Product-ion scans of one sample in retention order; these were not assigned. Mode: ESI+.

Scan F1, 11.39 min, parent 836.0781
peaks <- data.frame(MZ = c(825.5490, 665.4417, 695.4532, 607.3969, 753.4930, 836.0746, 179.1153, 723.4820, 679.4592, 577.3774, 593.3842, 366.2307, 117.0917, 811.5323, 491.3167, 651.4261, 331.2091, 709.4647),
  ab = c(100, 91, 90, 89, 88, 85, 78, 75, 73, 70, 70, 68, 66, 66, 65, 64, 64, 63))

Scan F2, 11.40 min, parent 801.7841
peaks <- data.frame(MZ = c(801.7838, 709.4691, 799.3110, 607.3971, 117.0905, 549.3589, 723.4838, 475.3051, 799.5560, 767.5104, 491.3136, 175.1320, 665.4446, 593.3799, 563.3716, 651.4266, 799.0621, 799.8080),
  ab = c(100, 19, 19, 18, 15, 14, 13, 13, 13, 12, 12, 11, 11, 11, 10, 9, 9, 9))

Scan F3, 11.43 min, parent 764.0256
peaks <- data.frame(MZ = c(764.0257, 491.3157, 549.3609, 665.4436, 607.4045, 723.4875, 651.4267, 175.1316, 709.4772, 505.3344, 117.0918, 563.3761, 724.4883, 759.5190, 608.4042, 447.2940, 233.1711, 535.3481),
  ab = c(100, 59, 58, 56, 56, 52, 49, 42, 39, 37, 30, 30, 29, 28, 28, 28, 26, 26))

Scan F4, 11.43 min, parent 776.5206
peaks <- data.frame(MZ = c(776.5231, 607.4033, 774.7823, 117.0905, 505.3346, 773.7888, 621.4114, 175.1317, 770.7685, 549.3621, 665.4472, 709.4705, 739.9888, 774.0442, 161.1166, 593.3910, 651.4308, 147.1014),
  ab = c(100, 34, 27, 26, 20, 20, 19, 18, 18, 17, 17, 16, 15, 15, 15, 15, 15, 14))

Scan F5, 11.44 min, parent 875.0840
peaks <- data.frame(MZ = c(872.5839, 871.5792, 593.2749, 872.2589, 594.2792, 871.9238, 592.2633, 175.1335, 595.2819, 117.0928, 233.1761, 505.3320, 875.0952, 679.4578, 781.5315, 563.3768, 621.4175, 564.3782),
  ab = c(100, 76, 40, 38, 32, 32, 27, 26, 23, 22, 22, 19, 19, 19, 18, 17, 15, 15))

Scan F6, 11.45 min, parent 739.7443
peaks <- data.frame(MZ = c(739.7453, 549.3600, 505.3325, 491.3168, 607.4010, 665.4402, 621.4163, 563.3764, 737.2583, 723.4849, 331.2086, 737.5110, 117.0919, 175.1325, 389.2502, 724.4841, 433.2746, 734.5074),
  ab = c(100, 19, 18, 18, 17, 17, 16, 14, 13, 13, 11, 11, 10, 9, 9, 9, 9, 9))

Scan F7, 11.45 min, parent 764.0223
peaks <- data.frame(MZ = c(764.0208, 665.4415, 549.3606, 607.3995, 117.0919, 651.4292, 709.4676, 505.3354, 723.4846, 533.3407, 219.1597, 666.4440, 491.3198, 563.3757, 759.7668, 447.2883, 433.2766, 175.1328),
  ab = c(100, 48, 44, 44, 39, 37, 37, 37, 36, 35, 34, 30, 29, 28, 28, 28, 27, 25))

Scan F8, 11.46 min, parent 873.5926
peaks <- data.frame(MZ = c(871.5751, 593.2728, 873.5803, 871.9244, 594.2759, 592.2662, 117.0907, 533.2521, 870.5917, 870.2695, 563.3721, 621.4133, 781.5151, 175.1317, 161.1164, 679.4566, 723.4767, 233.1740),
  ab = c(100, 46, 41, 26, 24, 21, 14, 12, 12, 10, 10, 9, 8, 8, 8, 8, 8, 8))

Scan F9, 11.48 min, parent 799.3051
peaks <- data.frame(MZ = c(709.4692, 175.1313, 799.3074, 491.3182, 117.0893, 607.4009, 651.4274, 665.4418, 504.3242, 179.1147, 549.3579, 679.4562, 781.5237, 563.3761, 767.5115, 723.4875, 433.2764, 447.2922),
  ab = c(100, 89, 87, 84, 77, 75, 75, 73, 62, 58, 54, 53, 53, 53, 53, 52, 50, 49))

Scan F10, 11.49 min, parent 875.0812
peaks <- data.frame(MZ = c(871.5717, 872.5760, 593.2711, 873.5790, 871.9263, 594.2753, 872.2581, 505.3351, 533.2502, 875.0837, 737.5025, 592.2629, 563.3726, 447.2913, 115.0745, 173.1160, 679.4573, 491.3204),
  ab = c(100, 100, 65, 48, 28, 23, 21, 21, 19, 19, 18, 18, 16, 16, 14, 14, 14, 13))

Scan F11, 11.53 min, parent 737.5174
peaks <- data.frame(MZ = c(549.3627, 607.4017, 665.4472, 679.4615, 447.2895, 621.4142, 505.3338, 563.3775, 433.2791, 491.3189, 709.4707, 535.3478, 593.3932, 117.0911, 723.4844, 215.1431, 622.4287, 680.4568),
  ab = c(100, 99, 97, 87, 86, 77, 70, 66, 63, 62, 59, 57, 55, 53, 52, 52, 52, 50))

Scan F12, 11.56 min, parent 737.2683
peaks <- data.frame(MZ = c(665.4440, 621.4207, 447.2933, 607.4036, 563.3735, 491.3189, 389.2509, 723.4888, 651.4308, 233.1755, 549.3637, 505.3384, 709.4739, 584.3820, 593.3854, 331.2103, 652.4388, 737.2653),
  ab = c(100, 93, 89, 88, 85, 76, 75, 73, 71, 69, 67, 65, 62, 58, 56, 56, 55, 55))

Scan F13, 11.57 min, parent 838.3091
peaks <- data.frame(MZ = c(838.3080, 835.8303, 563.3763, 651.4277, 175.1311, 802.0380, 447.2888, 505.3330, 767.5134, 491.3205, 836.6046, 723.4852, 753.4904, 621.4186, 724.4883, 186.1255, 825.5536, 161.1161),
  ab = c(100, 16, 15, 14, 14, 14, 14, 13, 13, 13, 13, 12, 12, 12, 11, 11, 11, 11))

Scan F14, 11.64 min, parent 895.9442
peaks <- data.frame(MZ = c(895.9427, 539.2411, 894.2973, 893.9572, 893.5567, 540.2448, 117.0903, 679.4607, 175.1326, 389.2501, 491.3252, 737.5060, 892.9744, 795.5425, 892.6390, 563.3803, 607.3989, 147.0998),
  ab = c(100, 37, 30, 26, 22, 18, 17, 17, 15, 14, 14, 11, 11, 10, 10, 9, 9, 9))

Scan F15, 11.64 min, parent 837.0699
peaks <- data.frame(MZ = c(837.0741, 709.4676, 173.1177, 491.3215, 679.4505, 535.3391, 175.1333, 115.0750, 357.2244, 359.2211, 563.3718, 549.3622, 833.5635, 723.4836, 621.4091, 695.4595, 767.5113, 537.3408),
  ab = c(100, 57, 45, 42, 41, 41, 41, 36, 36, 35, 35, 34, 34, 34, 32, 32, 32, 31))

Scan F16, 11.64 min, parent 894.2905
peaks <- data.frame(MZ = c(539.2407, 894.2903, 891.2761, 621.4189, 723.4861, 665.4442, 505.3365, 175.1331, 447.2900, 506.3344, 161.1181, 563.3759, 781.5262, 117.0914, 115.0754, 795.5419, 892.6372, 615.2581),
  ab = c(100, 71, 50, 46, 45, 39, 39, 35, 35, 35, 35, 34, 34, 33, 32, 30, 29, 29))

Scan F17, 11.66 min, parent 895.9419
peaks <- data.frame(MZ = c(895.9413, 893.9551, 539.2388, 893.5540, 894.2905, 540.2465, 175.1339, 447.2895, 505.3357, 161.1166, 117.0906, 549.3560, 563.3739, 173.1157, 593.3821, 233.1708, 796.5338, 737.4970),
  ab = c(100, 42, 40, 29, 28, 19, 17, 15, 14, 14, 13, 13, 12, 12, 11, 11, 11, 10))

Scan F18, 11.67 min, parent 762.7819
peaks <- data.frame(MZ = c(665.4407, 549.3586, 115.0751, 651.4280, 389.2500, 762.7840, 563.3732, 175.1325, 505.3331, 491.3197, 117.0912, 607.4016, 759.5181, 709.4716, 621.4139, 447.2919, 161.1169, 642.4217),
  ab = c(100, 96, 80, 80, 79, 78, 78, 78, 74, 72, 69, 66, 62, 59, 55, 52, 51, 51))

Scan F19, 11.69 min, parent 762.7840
peaks <- data.frame(MZ = c(709.4675, 607.4061, 549.3597, 723.4839, 665.4446, 651.4266, 593.3849, 759.7706, 175.1314, 447.2905, 762.7874, 760.0136, 621.4164, 563.3772, 505.3356, 117.0910, 491.3197, 695.4573),
  ab = c(100, 75, 73, 71, 69, 64, 60, 57, 56, 55, 53, 51, 50, 49, 47, 46, 46, 42))

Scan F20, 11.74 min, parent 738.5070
peaks <- data.frame(MZ = c(738.5103, 563.3792, 607.3982, 621.4185, 665.4477, 175.1350, 723.4869, 505.3340, 433.2777, 161.1158, 186.1229, 117.0905, 736.2402, 651.4269, 447.2958, 482.3123, 491.3205, 561.3626),
  ab = c(100, 65, 51, 50, 50, 49, 45, 44, 40, 40, 36, 35, 34, 34, 32, 32, 32, 31))

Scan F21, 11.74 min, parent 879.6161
peaks <- data.frame(MZ = c(879.6164, 679.4586, 877.9677, 117.0909, 563.3796, 737.5049, 505.3348, 447.2968, 233.1749, 877.6124, 795.5439, 607.4068, 389.2550, 621.4178, 723.4883, 331.2044, 853.5937, 875.5850),
  ab = c(100, 43, 38, 37, 37, 35, 34, 32, 31, 29, 27, 26, 25, 25, 24, 23, 23, 22))

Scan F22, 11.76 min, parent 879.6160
peaks <- data.frame(MZ = c(879.6194, 853.5897, 795.5417, 115.0758, 117.0905, 389.2444, 621.4184, 505.3376, 563.3798, 491.3140, 175.1347, 447.2955, 877.9675, 679.4565, 607.4014, 233.1749, 665.4511, 313.1933),
  ab = c(100, 47, 47, 45, 42, 38, 38, 37, 36, 36, 36, 33, 28, 27, 25, 25, 24, 24))

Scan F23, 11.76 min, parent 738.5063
peaks <- data.frame(MZ = c(738.5062, 607.4016, 549.3625, 665.4417, 117.0911, 447.2921, 723.4902, 175.1350, 736.2415, 736.4872, 709.4731, 433.2775, 563.3757, 679.4577, 157.1038, 389.2493, 115.0755, 417.2619),
  ab = c(100, 91, 73, 62, 61, 58, 51, 47, 46, 46, 44, 42, 42, 41, 41, 38, 37, 37))

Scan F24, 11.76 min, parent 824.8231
peaks <- data.frame(MZ = c(709.4685, 607.4047, 665.4434, 822.8994, 175.1324, 767.5112, 115.0768, 491.3217, 433.2741, 549.3661, 651.4313, 753.4945, 593.3877, 117.0896, 821.5630, 823.2258, 723.4854, 824.8204),
  ab = c(100, 98, 88, 73, 71, 69, 68, 67, 66, 64, 64, 59, 58, 57, 56, 52, 52, 51))

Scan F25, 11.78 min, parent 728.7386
peaks <- data.frame(MZ = c(728.7390, 723.4880, 563.3729, 549.3599, 621.4227, 505.3340, 679.4613, 447.2902, 607.3999, 665.4438, 491.3188, 117.0908, 389.2473, 511.3345, 725.4925, 651.4301, 489.3214, 460.2960),
  ab = c(100, 29, 24, 23, 23, 23, 21, 18, 18, 18, 15, 15, 15, 14, 14, 14, 14, 13))

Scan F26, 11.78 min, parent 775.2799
peaks <- data.frame(MZ = c(549.3637, 651.4252, 775.2850, 115.0746, 161.1154, 665.4438, 446.2894, 117.0904, 607.4000, 535.3478, 526.3381, 767.5064, 770.7626, 173.1151, 475.2940, 724.4892, 773.2728, 233.1750),
  ab = c(100, 94, 93, 89, 87, 81, 75, 72, 70, 69, 67, 66, 63, 62, 62, 61, 60, 59))

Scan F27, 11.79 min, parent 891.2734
peaks <- data.frame(MZ = c(539.2426, 891.2729, 591.2585, 889.6020, 175.1337, 389.2493, 505.3343, 447.2939, 839.5695, 117.0911, 888.5704, 563.3796, 621.4198, 540.2456, 233.1727, 887.5729, 615.2587, 619.4030),
  ab = c(100, 61, 52, 51, 44, 39, 34, 34, 31, 31, 29, 29, 28, 28, 28, 27, 27, 26))

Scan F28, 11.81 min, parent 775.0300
peaks <- data.frame(MZ = c(775.0328, 665.4473, 773.0169, 651.4270, 504.3213, 679.4570, 754.4947, 767.5123, 563.3792, 175.1333, 491.3228, 549.3607, 621.4144, 594.3893, 607.3995, 389.2511, 505.3357, 535.3424),
  ab = c(100, 72, 61, 60, 60, 52, 49, 48, 48, 46, 46, 45, 45, 45, 44, 42, 42, 42))

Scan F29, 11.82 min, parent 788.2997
peaks <- data.frame(MZ = c(651.4255, 175.1335, 709.4706, 767.5167, 607.4036, 665.4424, 549.3572, 505.3339, 117.0900, 562.3685, 785.7720, 723.4890, 219.1581, 433.2785, 533.3450, 173.1163, 593.3809, 535.3531),
  ab = c(100, 78, 77, 69, 67, 66, 62, 62, 61, 58, 55, 54, 54, 54, 53, 53, 51, 50))

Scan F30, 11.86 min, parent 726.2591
peaks <- data.frame(MZ = c(621.4164, 563.3731, 607.4048, 665.4446, 723.4905, 447.2942, 549.3589, 608.4030, 433.2815, 505.3367, 233.1739, 679.4554, 723.2438, 724.4891, 666.4562, 157.1210, 186.1232, 375.2347),
  ab = c(100, 89, 83, 79, 72, 71, 57, 54, 47, 45, 44, 44, 44, 43, 42, 41, 41, 41))

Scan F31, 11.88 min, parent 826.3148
peaks <- data.frame(MZ = c(826.3212, 709.4745, 723.4831, 823.5668, 665.4450, 433.2801, 117.0909, 823.7941, 651.4294, 753.5027, 491.3206, 173.1175, 331.2205, 375.2405, 811.5380, 823.2288, 824.5795, 179.1126),
  ab = c(100, 53, 46, 44, 43, 40, 34, 34, 31, 31, 31, 30, 30, 29, 28, 27, 27, 26))

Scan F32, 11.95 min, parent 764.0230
peaks <- data.frame(MZ = c(764.0287, 607.4030, 621.4150, 549.3609, 505.3275, 760.0201, 665.4406, 723.4836, 759.7579, 651.4267, 540.3488, 447.2930, 666.4430, 563.3728, 593.3862, 433.2751, 504.3217, 724.4905),
  ab = c(100, 45, 40, 39, 38, 37, 37, 36, 29, 25, 24, 24, 24, 23, 23, 23, 23, 22))

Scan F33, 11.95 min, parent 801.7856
peaks <- data.frame(MZ = c(801.7882, 607.4026, 799.3043, 665.4413, 651.4260, 535.3427, 723.4874, 433.2754, 593.3860, 796.5464, 143.1056, 175.1309, 767.5137, 709.4728, 563.3687, 389.2511, 753.5056, 579.3756),
  ab = c(100, 14, 12, 9, 8, 8, 8, 7, 7, 7, 7, 7, 7, 6, 6, 6, 6, 6))

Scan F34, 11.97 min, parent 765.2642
peaks <- data.frame(MZ = c(765.2665, 607.4044, 665.4451, 563.3774, 723.4916, 709.4727, 549.3622, 651.4315, 505.3360, 117.0916, 621.4213, 491.3179, 760.2601, 763.2929, 175.1333, 375.2376, 724.4904, 759.7776),
  ab = c(100, 11, 11, 10, 10, 9, 8, 8, 8, 8, 8, 7, 7, 6, 6, 6, 5, 5))

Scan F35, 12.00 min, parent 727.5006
peaks <- data.frame(MZ = c(727.5056, 723.4906, 665.4453, 607.4016, 389.2501, 549.3640, 447.2958, 563.3757, 621.4153, 505.3401, 491.3214, 723.2354, 117.0903, 724.4868, 679.4633, 709.4705, 115.0746, 591.3791),
  ab = c(100, 86, 80, 78, 75, 67, 65, 59, 55, 53, 52, 47, 46, 45, 43, 43, 42, 42))

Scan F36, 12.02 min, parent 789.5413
peaks <- data.frame(MZ = c(789.5416, 665.4449, 549.3605, 767.5112, 709.4690, 607.4047, 651.4275, 723.4881, 710.4692, 505.3324, 433.2795, 787.2708, 621.4213, 785.0267, 535.3422, 593.3894, 563.3799, 117.0895),
  ab = c(100, 40, 38, 36, 31, 31, 26, 24, 22, 21, 21, 21, 19, 18, 18, 18, 17, 17))

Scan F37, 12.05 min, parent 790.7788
peaks <- data.frame(MZ = c(790.7811, 788.5493, 607.4016, 175.1306, 709.4691, 549.3622, 621.4164, 723.4847, 563.3737, 788.7999, 665.4449, 767.5134, 447.2922, 785.7919, 115.0757, 117.0903, 535.3403, 433.2814),
  ab = c(100, 12, 12, 11, 10, 9, 9, 9, 9, 8, 8, 8, 7, 7, 7, 7, 6, 6))

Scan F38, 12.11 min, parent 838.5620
peaks <- data.frame(MZ = c(838.5704, 115.0765, 535.3499, 621.4158, 665.4426, 175.1340, 679.4615, 836.8301, 389.2515, 607.4059, 117.0914, 709.4650, 695.4530, 592.3849, 549.3636, 233.1759, 505.3333, 410.2635),
  ab = c(100, 31, 28, 26, 26, 24, 21, 21, 20, 20, 19, 19, 19, 18, 18, 18, 17, 17))

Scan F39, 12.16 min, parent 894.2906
peaks <- data.frame(MZ = c(891.2750, 891.6092, 890.9408, 891.9425, 892.6127, 894.2923, 117.0900, 621.4191, 539.2435, 115.0732, 161.1169, 447.2939, 549.3703, 175.1314, 680.4448, 505.3291, 679.4567, 890.0928),
  ab = c(100, 81, 56, 41, 25, 22, 22, 20, 20, 19, 19, 19, 18, 18, 17, 17, 17, 16))

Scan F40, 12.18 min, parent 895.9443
peaks <- data.frame(MZ = c(895.9457, 894.2919, 893.9626, 505.3353, 891.6048, 117.0908, 539.2390, 891.9399, 891.2737, 893.5640, 723.4937, 175.1325, 233.1746, 679.4641, 179.1149, 447.2962, 621.4188, 737.4911),
  ab = c(100, 38, 32, 30, 28, 25, 23, 23, 23, 23, 22, 19, 19, 19, 18, 18, 17, 15))

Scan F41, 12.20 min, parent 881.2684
peaks <- data.frame(MZ = c(881.2700, 621.4216, 879.6106, 563.3763, 491.3191, 879.2815, 505.3338, 679.4598, 117.0907, 665.4443, 175.1317, 877.9807, 447.2943, 723.4783, 877.6070, 795.5538, 677.4379, 738.5027),
  ab = c(100, 26, 19, 18, 18, 17, 12, 11, 11, 11, 11, 10, 9, 9, 8, 8, 8, 8))

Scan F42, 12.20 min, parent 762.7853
peaks <- data.frame(MZ = c(549.3596, 723.4912, 607.4036, 175.1324, 621.4150, 651.4291, 505.3338, 117.0923, 679.4564, 737.5018, 563.3751, 665.4468, 447.2913, 753.4918, 760.0084, 482.3180, 666.4532, 491.3213),
  ab = c(100, 98, 92, 85, 79, 78, 74, 67, 65, 65, 62, 62, 58, 57, 54, 53, 52, 52))

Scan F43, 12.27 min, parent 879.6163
peaks <- data.frame(MZ = c(876.5975, 879.6194, 876.9314, 737.4996, 876.2744, 505.3361, 117.0927, 665.4453, 389.2526, 115.0766, 877.2645, 877.6287, 233.1770, 447.2921, 679.4633, 839.5730, 563.3770, 506.3421),
  ab = c(100, 78, 49, 48, 43, 42, 40, 36, 33, 33, 33, 31, 29, 28, 28, 27, 27, 26))

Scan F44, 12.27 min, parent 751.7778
peaks <- data.frame(MZ = c(723.4882, 447.2909, 491.3177, 607.4032, 665.4485, 679.4601, 751.7772, 563.3746, 161.1187, 549.3594, 748.7593, 505.3333, 389.2488, 709.4709, 175.1322, 375.2370, 117.0916, 593.3898),
  ab = c(100, 84, 77, 77, 76, 73, 71, 70, 68, 66, 62, 61, 57, 55, 52, 52, 48, 47))

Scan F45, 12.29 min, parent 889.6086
peaks <- data.frame(MZ = c(889.6162, 175.1322, 115.0767, 117.0916, 506.3348, 665.4408, 887.5679, 591.2575, 505.3323, 563.3765, 609.2695, 447.2919, 851.5770, 677.4460, 433.2795, 621.4224, 679.4576, 737.5026),
  ab = c(100, 76, 52, 52, 48, 48, 47, 43, 43, 41, 34, 34, 33, 33, 32, 32, 31, 29))

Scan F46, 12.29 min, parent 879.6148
peaks <- data.frame(MZ = c(876.9329, 876.5989, 175.1318, 621.4149, 879.6224, 117.0907, 389.2494, 447.2938, 115.0751, 839.5729, 173.1176, 563.3769, 505.3380, 679.4583, 876.2692, 795.5455, 723.4971, 97.0645),
  ab = c(100, 87, 83, 79, 78, 74, 61, 56, 53, 47, 47, 46, 46, 46, 45, 44, 42, 39))

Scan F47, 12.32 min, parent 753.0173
peaks <- data.frame(MZ = c(753.0193, 549.3612, 607.3991, 563.3734, 505.3342, 491.3199, 750.7547, 749.2659, 665.4426, 723.4878, 117.0908, 709.4700, 679.4561, 433.2805, 751.0000, 375.2347, 447.2958, 173.1173),
  ab = c(100, 37, 36, 36, 34, 34, 29, 27, 25, 24, 24, 23, 20, 20, 20, 20, 19, 19))

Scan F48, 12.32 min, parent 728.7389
peaks <- data.frame(MZ = c(728.7426, 723.4890, 607.4028, 447.2923, 505.3348, 563.3751, 621.4172, 549.3603, 665.4442, 726.2523, 491.3187, 208.1347, 724.4893, 433.2814, 723.2466, 175.1328, 233.1739, 482.3077),
  ab = c(100, 19, 19, 16, 15, 15, 15, 11, 11, 10, 10, 10, 8, 8, 8, 8, 8, 7))

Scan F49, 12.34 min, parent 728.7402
peaks <- data.frame(MZ = c(728.7432, 723.4882, 607.4007, 665.4463, 505.3378, 549.3649, 724.4954, 433.2754, 447.2909, 563.3754, 547.3599, 726.2533, 621.4144, 709.4689, 651.4344, 564.3822, 491.3223, 680.4620),
  ab = c(100, 17, 17, 15, 12, 12, 11, 11, 11, 10, 9, 9, 9, 9, 8, 7, 7, 7))

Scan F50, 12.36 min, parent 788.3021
peaks <- data.frame(MZ = c(709.4724, 788.3034, 607.4049, 665.4475, 651.4316, 723.4908, 562.3719, 781.5237, 767.5131, 549.3614, 679.4612, 433.2803, 786.0391, 666.4448, 785.2845, 117.0916, 533.3464, 491.3200),
  ab = c(100, 97, 93, 90, 82, 80, 77, 75, 73, 72, 66, 65, 62, 61, 60, 58, 58, 55))

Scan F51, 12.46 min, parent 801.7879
peaks <- data.frame(MZ = c(801.7908, 798.5369, 389.2550, 607.4026, 799.5553, 563.3752, 798.2847, 651.4289, 798.0423, 549.3603, 433.2833, 709.4706, 446.2850, 798.7892, 447.2908, 790.5286, 781.5303, 117.0909),
  ab = c(100, 25, 23, 17, 17, 15, 15, 15, 15, 15, 14, 14, 14, 14, 14, 13, 13, 13))

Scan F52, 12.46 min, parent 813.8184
peaks <- data.frame(MZ = c(709.4719, 607.4078, 811.5442, 723.4865, 665.4492, 549.3615, 651.4336, 491.3203, 781.5342, 593.3909, 433.2780, 813.8248, 219.1593, 179.1149, 811.4561, 175.1329, 695.4590, 117.0909),
  ab = c(100, 93, 93, 88, 69, 68, 68, 67, 63, 62, 60, 60, 59, 58, 57, 54, 54, 54))

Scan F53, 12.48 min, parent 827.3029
peaks <- data.frame(MZ = c(827.3057, 491.3191, 607.4026, 825.0764, 709.4717, 637.4125, 621.4193, 825.5756, 767.5085, 652.4307, 175.1333, 665.4433, 549.3620, 503.3222, 824.5740, 651.4293, 695.4575, 824.8271),
  ab = c(100, 16, 13, 13, 12, 12, 11, 11, 11, 10, 10, 10, 9, 9, 9, 9, 8, 8))

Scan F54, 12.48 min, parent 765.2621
peaks <- data.frame(MZ = c(765.2634, 761.7604, 665.4437, 709.4722, 607.4045, 505.3338, 549.3611, 175.1313, 447.2913, 762.0071, 760.2741, 563.3743, 540.3489, 762.2681, 593.3843, 762.5222, 511.3334, 723.4897),
  ab = c(100, 22, 14, 12, 12, 12, 11, 10, 10, 9, 9, 9, 9, 8, 8, 8, 8, 8))

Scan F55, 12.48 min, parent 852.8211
peaks <- data.frame(MZ = c(852.8257, 389.2470, 491.3172, 811.5421, 709.4674, 849.8309, 816.3011, 175.1316, 103.0736, 607.3993, 117.0897, 849.0654, 563.3731, 433.2780, 115.0746, 621.4163, 593.3844, 637.4147),
  ab = c(100, 13, 13, 13, 12, 12, 11, 11, 11, 11, 10, 10, 9, 9, 9, 9, 9, 9))

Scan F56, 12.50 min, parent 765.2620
peaks <- data.frame(MZ = c(765.2673, 621.4194, 761.7561, 665.4429, 762.2760, 389.2486, 762.0033, 607.4039, 593.3885, 117.0926, 505.3349, 679.4647, 533.3499, 549.3566, 762.5170, 723.4882, 273.1864, 550.3624),
  ab = c(100, 12, 12, 11, 11, 11, 11, 10, 10, 10, 9, 9, 9, 9, 9, 9, 9, 8))

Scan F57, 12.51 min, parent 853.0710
peaks <- data.frame(MZ = c(853.0700, 851.3368, 849.5708, 695.4601, 753.4868, 850.3469, 505.3409, 491.3165, 767.5104, 175.1311, 723.4826, 219.1627, 838.5544, 826.5543, 651.4258, 739.4731, 535.3411, 621.4182),
  ab = c(100, 22, 19, 17, 17, 16, 15, 15, 14, 13, 12, 11, 11, 11, 11, 11, 11, 10))

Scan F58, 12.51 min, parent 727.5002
peaks <- data.frame(MZ = c(607.4045, 727.5061, 723.4850, 725.2380, 621.4160, 665.4431, 725.7387, 563.3777, 505.3342, 447.2921, 117.0918, 175.1322, 331.2127, 679.4567, 549.3601, 725.0841, 725.4858, 709.4677),
  ab = c(100, 93, 83, 81, 75, 75, 66, 61, 58, 58, 57, 53, 52, 50, 47, 47, 45, 44))

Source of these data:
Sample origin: Cyanobacteria
Instrument: maXis
Study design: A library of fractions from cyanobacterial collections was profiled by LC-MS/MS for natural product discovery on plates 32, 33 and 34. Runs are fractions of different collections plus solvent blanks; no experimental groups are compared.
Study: Cyanobacteria Plate 32 33 34
Tags: cyanobacterial extracts
Accession: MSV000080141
